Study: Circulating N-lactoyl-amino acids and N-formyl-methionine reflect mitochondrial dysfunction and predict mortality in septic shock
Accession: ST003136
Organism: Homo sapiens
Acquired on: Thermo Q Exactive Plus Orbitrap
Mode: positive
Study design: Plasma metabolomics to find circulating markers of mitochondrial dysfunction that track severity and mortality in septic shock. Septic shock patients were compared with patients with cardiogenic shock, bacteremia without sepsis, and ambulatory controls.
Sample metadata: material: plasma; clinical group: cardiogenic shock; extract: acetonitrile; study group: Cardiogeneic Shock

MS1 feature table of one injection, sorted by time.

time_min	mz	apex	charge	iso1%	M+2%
2.06	144.079	2.5e5	-	-	-
2.06	168.123	1.8e5	-	-	-
2.06	160.108	1.5e5	-	-	-
2.06	349.183	1.0e5	-	-	-
2.06	477.230	9.9e4	-	-	-
2.06	180.102	9.2e4	-	-	-
2.06	393.209	7.3e4	-	-	-
2.06	340.711	6.7e4	-	-	-
2.06	72.152	6.0e4	-	-	-
2.06	651.388	5.5e4	-	-	-
2.08	355.721	7.4e5	-	-	-
2.08	428.248	6.8e5	1	21	-
2.08	207.110	6.7e5	-	-	-
2.08	243.181	6.4e5	1	16	-
2.08	904.589	2.9e5	-	-	-
2.08	627.534	2.8e5	-	-	-
2.08	324.693	2.5e5	-	-	-
2.08	226.180	2.5e5	-	-	-
2.08	384.222	2.1e5	-	-	-
2.08	569.313	1.7e5	-	-	-
2.08	629.313	1.6e5	-	-	-
2.08	186.126	1.6e5	-	-	-
2.08	393.250	1.5e5	-	-	-
2.08	173.078	1.5e5	-	-	-
2.08	390.259	1.3e5	-	-	-
2.08	521.257	1.2e5	-	-	-
2.08	96.044	1.2e5	-	-	-
2.08	437.235	1.1e5	-	-	-
2.08	223.084	1.1e5	-	-	-
2.08	567.367	1.0e5	-	-	-
2.08	360.206	9.9e4	-	-	-
2.08	806.469	9.6e4	-	-	-
2.08	625.282	8.2e4	-	-	-
2.08	116.107	8.2e4	-	-	-
2.08	86.716	5.6e4	-	-	-
2.10	346.706	8.3e5	2	33	-
2.10	345.283	2.1e5	-	-	-
2.10	173.128	1.8e5	-	-	-
2.10	367.196	1.4e5	-	-	-
2.10	349.725	1.3e5	-	-	-
